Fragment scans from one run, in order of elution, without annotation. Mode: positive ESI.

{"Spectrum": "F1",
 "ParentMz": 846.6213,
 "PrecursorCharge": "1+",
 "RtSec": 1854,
 "masses": [828.7230,810.8984,803.5592,787.7272,786.7743,761.6620,759.5715,748.6555,705.6757,663.5217,662.5608,661.7453,510.5286,184.0260],
 "heights": [100,12,6,22,6,6,14,7,5,6,5,61,6,5]}

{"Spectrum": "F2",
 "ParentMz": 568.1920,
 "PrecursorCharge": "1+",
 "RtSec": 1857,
 "masses": [551.4296,550.4394,549.5162,532.3616,519.9764,519.1394,517.6754,510.3837,508.4715,507.7996,494.3886,396.7794,371.0682,163.0307],
 "heights": [8,10,2,3,2,100,1,2,3,2,2,1,41,2]}

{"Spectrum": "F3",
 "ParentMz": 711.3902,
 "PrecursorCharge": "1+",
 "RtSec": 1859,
 "masses": [694.3551,693.5731,692.8141,680.9823,678.6456,667.8237,652.3431,651.5164,647.8083,626.4170,613.5306,565.6076,528.3811,427.1497],
 "heights": [32,66,43,30,30,28,35,70,32,100,83,57,29,26]}

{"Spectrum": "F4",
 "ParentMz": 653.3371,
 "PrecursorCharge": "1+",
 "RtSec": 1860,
 "masses": [448.1727,447.1693,418.1621,392.1101,391.1068,384.2016,383.1987,354.1910,353.1875,324.1805,246.0971,245.0938,189.0309,117.0101],
 "heights": [100,69,19,45,45,33,22,53,50,22,21,45,24,69]}

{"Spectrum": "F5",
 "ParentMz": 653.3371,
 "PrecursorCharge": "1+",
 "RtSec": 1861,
 "masses": [624.2872,598.4373,448.1895,447.1795,417.1753,402.2643,401.2735,392.1259,391.1190,384.3214,383.2414,370.1596,354.2372,353.1573],
 "heights": [3,3,100,78,3,3,3,18,20,3,3,2,8,6]}

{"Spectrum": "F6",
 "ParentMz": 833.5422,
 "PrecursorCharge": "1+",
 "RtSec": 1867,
 "masses": [816.5856,815.5312,806.6415,748.4767,746.5594,705.3348,704.2876,648.3171,647.6381,592.2238,587.4845,486.2713,298.9651,184.0413],
 "heights": [2,10,3,4,16,3,46,96,12,100,2,3,2,6]}

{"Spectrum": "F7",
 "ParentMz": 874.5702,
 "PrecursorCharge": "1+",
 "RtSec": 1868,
 "masses": [857.4075,856.6246,838.3497,830.8868,816.5836,815.5157,787.5272,768.2312,754.4514,716.0747,689.6786,614.4843,592.3406,508.5930],
 "heights": [11,50,13,10,19,41,65,8,12,13,100,11,19,10]}

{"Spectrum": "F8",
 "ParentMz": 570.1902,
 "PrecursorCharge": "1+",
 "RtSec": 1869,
 "masses": [562.0154,553.3585,552.1469,527.2983,521.1544,519.9492,512.4384,510.4851,509.3787,483.1149,465.2960,373.0787,372.1399,371.0794],
 "heights": [5,18,12,3,100,4,2,4,9,1,1,21,5,16]}

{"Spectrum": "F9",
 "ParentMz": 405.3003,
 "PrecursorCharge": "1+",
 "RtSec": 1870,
 "masses": [387.2129,347.2148,345.0282,307.2032,293.1479,289.0526,279.1819,275.1507,265.0827,261.1465,247.1860,141.1078,127.1162,113.1425],
 "heights": [100,24,28,25,23,20,33,53,55,49,68,20,67,47]}

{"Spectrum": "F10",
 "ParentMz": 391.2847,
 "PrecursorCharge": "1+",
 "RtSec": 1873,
 "masses": [374.3734,373.3093,289.1202,279.0844,275.0692,260.9892,251.0709,247.1524,233.0351,166.9463,148.9561,113.0598],
 "heights": [1,2,2,100,1,28,2,2,3,22,81,27]}

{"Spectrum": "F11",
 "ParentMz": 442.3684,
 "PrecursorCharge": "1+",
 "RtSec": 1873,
 "masses": [440.3278,331.0989,329.1955,152.8487,137.1103,129.8633,101.9602],
 "heights": [92,100,80,84,82,79,74]}

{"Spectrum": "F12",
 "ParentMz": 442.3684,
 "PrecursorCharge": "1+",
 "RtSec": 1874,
 "masses": [425.3393,424.2556,397.8448,392.0562,384.1427,383.2584,382.2457,368.9960,360.2035,312.9218,311.9540,310.0283,309.0836,237.2430],
 "heights": [86,66,16,9,28,18,32,100,10,42,12,22,17,11]}

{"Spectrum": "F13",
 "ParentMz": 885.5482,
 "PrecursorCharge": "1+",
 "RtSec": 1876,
 "masses": [706.5021,418.0948,382.8273,341.3034,341.2477,285.2202,254.7480,189.7786,185.0765,184.0730,124.9998],
 "heights": [2,3,3,10,6,7,2,2,11,100,5]}

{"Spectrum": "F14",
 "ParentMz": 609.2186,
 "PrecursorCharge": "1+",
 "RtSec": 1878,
 "masses": [592.4007,591.5751,590.9158,577.5657,562.7605,551.0180,549.6760,548.6266,547.1660,517.7042,467.2468,463.3650,441.3152,325.1355],
 "heights": [47,70,100,22,23,79,21,44,24,27,31,30,21,27]}

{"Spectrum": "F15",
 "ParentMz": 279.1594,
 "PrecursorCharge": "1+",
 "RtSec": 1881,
 "masses": [279.1563,261.1817,243.1772,238.0271,233.1565,221.1738,219.0798,217.1320,205.0778,191.0709,166.9638,149.0593,141.0003,71.0756],
 "heights": [74,74,22,6,8,9,15,9,100,9,33,10,12,6]}

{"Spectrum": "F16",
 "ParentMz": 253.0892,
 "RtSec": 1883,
 "masses": [236.2614,235.2067,217.1638,211.0847,210.2555,207.2400,195.0744,192.9968,177.0195,175.0239,168.9404,155.0927,151.1360,147.0964],
 "heights": [6,100,19,81,5,10,72,49,22,15,9,5,7,5]}

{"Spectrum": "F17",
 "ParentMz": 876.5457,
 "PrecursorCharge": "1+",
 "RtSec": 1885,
 "masses": [867.4080,859.5283,858.5538,847.2091,832.4272,817.6068,791.0834,789.7456,756.6996,739.7095,693.5964,691.8319,658.5637,183.9392],
 "heights": [12,11,100,9,12,83,14,26,23,9,15,24,15,16]}

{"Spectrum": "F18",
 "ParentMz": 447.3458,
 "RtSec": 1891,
 "masses": [438.2705,432.3741,430.4539,429.4130,405.0858,391.0820,389.1680,307.1641,294.2942,289.0430,258.9370,241.2546,229.1614,228.1741],
 "heights": [12,56,24,62,20,55,16,28,12,100,19,36,53,71]}

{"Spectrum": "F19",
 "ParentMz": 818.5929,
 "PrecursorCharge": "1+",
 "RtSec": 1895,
 "masses": [803.3741,801.8058,800.6011,786.5511,782.6425,762.6094,759.6611,720.5824,695.7198,633.7847,620.5831,580.5588,482.4909,184.0761],
 "heights": [8,11,100,9,28,8,15,8,7,20,8,24,63,19]}

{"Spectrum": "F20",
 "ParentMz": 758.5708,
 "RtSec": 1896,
 "masses": [758.5765,741.3906,740.5979,699.5601,617.6183,520.4721,504.1751,503.0742,496.3725,478.2403,429.1014,355.1208,281.0303,183.9713],
 "heights": [9,9,33,5,5,14,6,24,13,7,16,5,25,100]}

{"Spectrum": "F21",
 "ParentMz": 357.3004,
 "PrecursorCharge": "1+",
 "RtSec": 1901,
 "masses": [340.9025,340.2434,339.1911,325.1032,315.1380,312.9345,299.1351,269.0315,245.1653,227.1577,199.1061,132.9800,123.0146,115.0198],
 "heights": [6,14,56,4,6,8,5,4,100,11,4,9,5,25]}

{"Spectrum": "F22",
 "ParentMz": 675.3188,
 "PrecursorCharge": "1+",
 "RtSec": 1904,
 "masses": [675.3176,563.2142,469.1511,407.1945,367.2001,185.0770,184.0731,124.9992],
 "heights": [100,1,10,1,1,10,80,1]}

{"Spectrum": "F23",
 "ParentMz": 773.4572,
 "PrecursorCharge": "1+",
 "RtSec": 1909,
 "masses": [755.5648,738.9725,730.6378,729.8170,717.5895,714.5415,713.5586,675.4921,627.7595,611.4006,537.2424,518.5448,185.0643,184.0231],
 "heights": [38,19,11,14,7,6,8,17,7,11,7,6,9,100]}

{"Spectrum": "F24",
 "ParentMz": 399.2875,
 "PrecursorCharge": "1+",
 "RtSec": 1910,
 "masses": [381.3730,363.2567,355.3904,353.3551,343.3091,339.3316,299.1242,273.2376,255.1719,237.2094,199.0168,129.0589],
 "heights": [13,2,1,2,1,3,100,6,14,1,14,2]}

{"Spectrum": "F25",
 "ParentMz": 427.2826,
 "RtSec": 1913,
 "masses": [410.2653,409.2701,381.4449,367.1828,315.1908,301.1248,287.1546,269.1357,267.8942,251.2044,185.0006,141.0579,128.9945,111.0735],
 "heights": [3,5,1,3,1,1,25,100,1,1,1,2,12,3]}

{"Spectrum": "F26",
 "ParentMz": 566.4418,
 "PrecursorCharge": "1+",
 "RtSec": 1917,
 "masses": [566.4425,483.0281,214.9238,188.2194,185.0739,184.0728,123.8837,105.1101,104.1070],
 "heights": [46,5,6,6,7,33,5,22,100]}

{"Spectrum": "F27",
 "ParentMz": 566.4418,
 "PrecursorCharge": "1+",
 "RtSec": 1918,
 "masses": [549.4390,548.3908,530.7112,522.6568,509.2510,508.2314,507.2474,506.2078,504.5523,372.2310,369.3422,366.2763,270.2702,184.1023],
 "heights": [24,28,5,4,5,5,8,10,4,4,100,6,4,4]}

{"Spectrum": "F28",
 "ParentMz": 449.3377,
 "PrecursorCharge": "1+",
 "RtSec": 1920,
 "masses": [440.2955,433.3257,431.9654,431.2309,413.6512,405.8878,399.9722,393.2567,391.1797,390.2370,389.0986,364.9402,308.2955,282.3132],
 "heights": [8,12,9,100,12,7,7,29,13,11,19,12,9,10]}

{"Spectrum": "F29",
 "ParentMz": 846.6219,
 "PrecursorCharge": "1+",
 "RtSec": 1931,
 "masses": [828.7269,810.5653,803.5842,792.5936,788.2478,787.4401,760.1089,759.2300,661.6633,648.6104,608.5341,510.5680,509.5841,184.0145],
 "heights": [100,6,6,5,5,23,4,9,63,5,7,6,5,6]}

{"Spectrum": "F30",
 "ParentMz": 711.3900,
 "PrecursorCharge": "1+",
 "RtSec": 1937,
 "masses": [701.9668,694.4517,693.3969,685.0415,673.1829,668.1425,653.4863,652.6561,651.5699,625.9996,591.6153,565.7041,540.9359,312.2356],
 "heights": [13,28,34,9,8,8,100,27,19,27,11,18,13,8]}

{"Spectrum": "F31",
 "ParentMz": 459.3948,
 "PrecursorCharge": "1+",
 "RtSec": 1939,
 "masses": [442.3575,441.3640,418.3085,415.1933,403.2099,401.4190,399.4310,398.4814,385.3503,371.1463,340.3471,339.3904,308.3444,307.2052],
 "heights": [50,72,8,17,100,13,26,10,16,11,10,10,9,10]}

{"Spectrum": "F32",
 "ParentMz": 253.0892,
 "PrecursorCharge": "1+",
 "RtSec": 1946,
 "masses": [235.1354,225.1171,217.1339,211.0611,209.1779,207.1178,197.1633,194.9837,193.0295,176.9686,175.0170,168.9320,137.0825,135.1255],
 "heights": [95,5,21,100,5,11,22,99,77,20,9,15,6,5]}

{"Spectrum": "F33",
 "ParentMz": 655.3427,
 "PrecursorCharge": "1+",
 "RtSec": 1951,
 "masses": [655.3419,449.1751,448.1723,447.1716,393.1122,392.1102,391.1068,384.2019,355.1923,354.1908,353.1874,246.0965,245.0939,117.0100],
 "heights": [100,87,79,23,35,45,26,23,37,52,28,25,27,63]}

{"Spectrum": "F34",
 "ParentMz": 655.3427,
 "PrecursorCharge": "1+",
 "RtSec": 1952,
 "masses": [637.5117,599.2757,595.3629,449.1955,448.2000,447.1800,393.1978,392.1822,391.1615,384.2753,371.3096,370.2290,355.2482,354.2425],
 "heights": [8,9,3,100,83,30,15,20,8,4,3,3,5,6]}

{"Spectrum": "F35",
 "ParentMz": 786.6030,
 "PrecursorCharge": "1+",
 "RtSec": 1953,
 "masses": [768.5909,750.4490,743.4020,730.3859,728.6802,727.5508,701.6531,695.5602,646.3969,601.6616,568.4727,503.1126,306.0358,184.0060],
 "heights": [17,3,4,2,2,5,5,2,3,9,3,2,2,100]}

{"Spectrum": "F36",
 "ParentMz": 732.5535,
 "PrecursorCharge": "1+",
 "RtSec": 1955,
 "masses": [715.6106,714.5710,713.8865,690.4971,676.3578,675.5725,673.4727,671.7533,658.4199,647.0447,603.2589,591.6654,547.4168,183.9836],
 "heights": [7,11,4,2,2,2,2,5,3,3,2,10,3,100]}

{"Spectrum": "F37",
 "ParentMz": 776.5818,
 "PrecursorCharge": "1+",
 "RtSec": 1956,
 "masses": [767.4983,759.6812,758.5243,740.6409,732.3954,719.2598,717.5468,703.5104,679.1406,636.4819,635.6663,591.6085,185.0240,184.0025],
 "heights": [5,21,48,7,7,5,6,6,8,6,7,21,6,100]}

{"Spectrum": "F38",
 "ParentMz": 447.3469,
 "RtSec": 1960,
 "masses": [431.1955,430.2233,429.3574,411.2381,394.1446,391.1592,387.2229,370.1870,369.0051,349.3047,307.1914,289.2047,148.9646,141.1607],
 "heights": [22,18,92,17,9,27,46,9,12,10,63,100,20,69]}

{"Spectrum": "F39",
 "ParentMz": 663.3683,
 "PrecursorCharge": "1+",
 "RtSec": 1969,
 "masses": [607.3961,605.3143,551.3281,527.2988,495.2653,463.9209,459.2101,352.0777,338.8884,204.9196,184.0732,98.8560,95.0855,90.9080],
 "heights": [9,100,30,12,51,4,4,4,4,5,31,4,6,5]}

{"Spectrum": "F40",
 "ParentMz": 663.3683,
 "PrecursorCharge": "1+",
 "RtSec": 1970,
 "masses": [645.4355,627.2914,617.3446,607.4332,605.3976,603.4787,589.4899,565.3464,551.5739,533.7122,527.2976,490.4314,487.0793,327.1735],
 "heights": [5,12,6,98,100,9,5,11,6,6,22,5,7,4]}

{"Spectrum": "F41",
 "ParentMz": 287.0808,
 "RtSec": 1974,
 "masses": [270.2085,269.1956,255.2688,245.2216,241.2807,227.1712,225.0532,223.1302,212.1819,205.1801,201.1049,194.1087,177.0573],
 "heights": [4,13,3,1,1,2,2,1,1,2,1,1,100]}

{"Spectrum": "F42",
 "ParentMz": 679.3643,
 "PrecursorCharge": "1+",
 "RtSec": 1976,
 "masses": [670.8650,662.5499,661.5566,660.4276,656.7962,636.4914,621.3992,619.4921,618.8251,604.5701,594.1476,510.3817,329.2258,184.1055],
 "heights": [11,63,100,8,6,10,39,13,7,9,5,6,6,33]}

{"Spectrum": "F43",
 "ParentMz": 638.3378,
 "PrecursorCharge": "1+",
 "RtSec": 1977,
 "masses": [621.3080,582.2451,581.2397,526.1835,525.1766,470.1200,394.0890,393.0854,338.0191,337.0224,311.2925,283.2632,185.0763,184.0734],
 "heights": [25,100,10,26,8,4,11,10,5,4,3,6,4,15]}

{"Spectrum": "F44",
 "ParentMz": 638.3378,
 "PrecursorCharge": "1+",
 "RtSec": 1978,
 "masses": [621.1038,602.1677,594.5430,584.2319,583.0143,582.2546,581.3264,575.2872,556.0865,526.3279,509.3958,468.0900,450.2588,352.9890],
 "heights": [12,2,4,6,7,100,4,2,2,4,2,3,2,4]}

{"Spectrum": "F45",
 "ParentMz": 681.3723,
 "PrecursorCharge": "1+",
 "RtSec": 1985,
 "masses": [663.5090,625.5579,623.5717,622.4582,621.3175,596.3284,549.3209,539.3722,501.7347,483.3754,329.2220,310.2738,263.3052,184.0434],
 "heights": [17,4,4,24,100,4,7,3,5,8,4,3,4,4]}

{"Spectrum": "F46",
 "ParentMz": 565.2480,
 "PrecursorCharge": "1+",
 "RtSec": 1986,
 "masses": [509.2170,453.1221,377.1048,335.1352,279.0859,271.1523,243.2302,241.1525,223.0149,215.0971,159.0786],
 "heights": [100,7,2,18,6,11,1,4,1,4,1]}

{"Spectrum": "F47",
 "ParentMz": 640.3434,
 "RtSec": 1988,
 "masses": [623.4451,622.2158,584.4818,583.0438,568.4847,542.1316,518.0225,450.4549,433.2041,416.4284,388.2945,387.3721,370.2673,300.2640],
 "heights": [100,10,16,15,4,5,5,3,4,3,7,4,3,3]}

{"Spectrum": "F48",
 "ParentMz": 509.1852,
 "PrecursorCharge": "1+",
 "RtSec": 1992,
 "masses": [453.8918,453.1177,397.0400,297.1656,279.0764,241.0741,223.0049],
 "heights": [2,100,5,1,8,1,11]}

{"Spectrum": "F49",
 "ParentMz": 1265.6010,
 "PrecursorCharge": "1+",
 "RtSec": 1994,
 "masses": [906.7346,645.3511,644.3113,643.2850],
 "heights": [1,57,100,66]}

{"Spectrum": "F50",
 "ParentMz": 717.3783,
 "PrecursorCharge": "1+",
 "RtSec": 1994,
 "masses": [636.6830,627.3823,510.1921,456.1701,452.3263,387.1798,352.1570,347.0730,219.1739,185.0767,185.0306,184.0730,97.0761],
 "heights": [7,6,10,6,6,6,6,7,31,10,6,100,56]}

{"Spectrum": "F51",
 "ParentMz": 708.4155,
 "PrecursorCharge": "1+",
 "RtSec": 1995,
 "masses": [696.8638,621.3089,565.2330,453.1127,335.2870,186.0777,185.0772,184.0731,163.9096,131.9989,99.9811],
 "heights": [3,22,5,5,3,5,11,100,3,3,3]}

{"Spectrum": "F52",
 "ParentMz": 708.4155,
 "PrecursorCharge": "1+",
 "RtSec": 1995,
 "masses": [699.5898,690.3173,689.6729,682.7719,652.4824,622.4395,621.3177,551.6008,525.4379,521.2983,440.9423,419.2573,364.3027,172.9951],
 "heights": [59,58,34,37,71,78,100,45,38,36,68,47,57,65]}

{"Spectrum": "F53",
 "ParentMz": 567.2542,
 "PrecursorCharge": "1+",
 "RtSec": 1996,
 "masses": [567.2539,511.1912,510.1859,455.1293,454.1277,281.1197,280.1180,279.1141,273.2115,272.2093,224.0548,223.0511,216.1466,215.1432],
 "heights": [100,82,20,39,14,16,25,19,22,25,27,30,19,17]}

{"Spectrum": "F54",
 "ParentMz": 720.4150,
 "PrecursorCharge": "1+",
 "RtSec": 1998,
 "masses": [703.4296,691.2092,678.6782,677.3821,663.4508,660.2885,621.4044,531.3294,528.2228,515.2663,479.4566,478.5359,367.2094,184.0879],
 "heights": [75,22,15,18,14,17,100,19,24,15,30,20,61,40]}

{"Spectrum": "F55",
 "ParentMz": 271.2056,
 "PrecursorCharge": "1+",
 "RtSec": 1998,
 "masses": [227.1221,215.1470,213.0949,200.2365,187.1288,165.1402,163.1680,159.1326,131.0456],
 "heights": [2,100,4,7,7,11,2,32,6]}

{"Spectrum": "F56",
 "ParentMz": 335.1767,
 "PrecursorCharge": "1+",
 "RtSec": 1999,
 "masses": [305.2780,283.2212,281.1352,279.0880,277.2320,271.1792,269.2300,249.1380,243.1848,222.9792,215.1673,213.1327,205.0612,159.1418],
 "heights": [4,5,9,100,15,55,2,2,37,22,4,4,6,2]}

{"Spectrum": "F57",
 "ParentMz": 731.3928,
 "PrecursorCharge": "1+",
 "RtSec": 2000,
 "masses": [643.2861,621.3112,555.3147,512.6069,453.1170,358.9791,185.0772,184.0730,178.0028,171.8197,118.0699,111.0919],
 "heights": [9,4,3,3,3,3,14,100,3,3,4,15]}

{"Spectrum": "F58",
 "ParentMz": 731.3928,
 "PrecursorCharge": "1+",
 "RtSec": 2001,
 "masses": [713.3046,704.2771,654.7068,644.6162,633.9158,602.1129,587.5608,553.5107,552.3773,512.4394,464.4521,447.2195,389.2123,184.0885],
 "heights": [100,60,82,34,46,64,84,48,74,87,72,35,40,90]}

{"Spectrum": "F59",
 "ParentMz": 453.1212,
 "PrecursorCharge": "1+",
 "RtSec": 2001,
 "masses": [453.1232,397.0603,297.1254,279.1149,241.0627,239.0470,223.0520,211.0521,205.0415,175.0157,159.0807,147.0208,143.0858,141.0701],
 "heights": [61,49,6,12,32,2,100,2,3,5,7,2,3,2]}

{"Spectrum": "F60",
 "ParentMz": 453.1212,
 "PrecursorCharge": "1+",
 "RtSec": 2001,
 "masses": [453.1278,398.0655,397.0829,297.2244,279.1040,241.0579,223.0100],
 "heights": [30,2,100,1,6,3,22]}

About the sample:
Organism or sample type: Homo sapiens
Instrument: LTQ Orbitrap Velos
Method: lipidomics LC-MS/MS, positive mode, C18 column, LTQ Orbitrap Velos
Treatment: mock infection
Time: 7 h
Strain: Calu-3
Material: cultured lung cells, lipid extract
Extract: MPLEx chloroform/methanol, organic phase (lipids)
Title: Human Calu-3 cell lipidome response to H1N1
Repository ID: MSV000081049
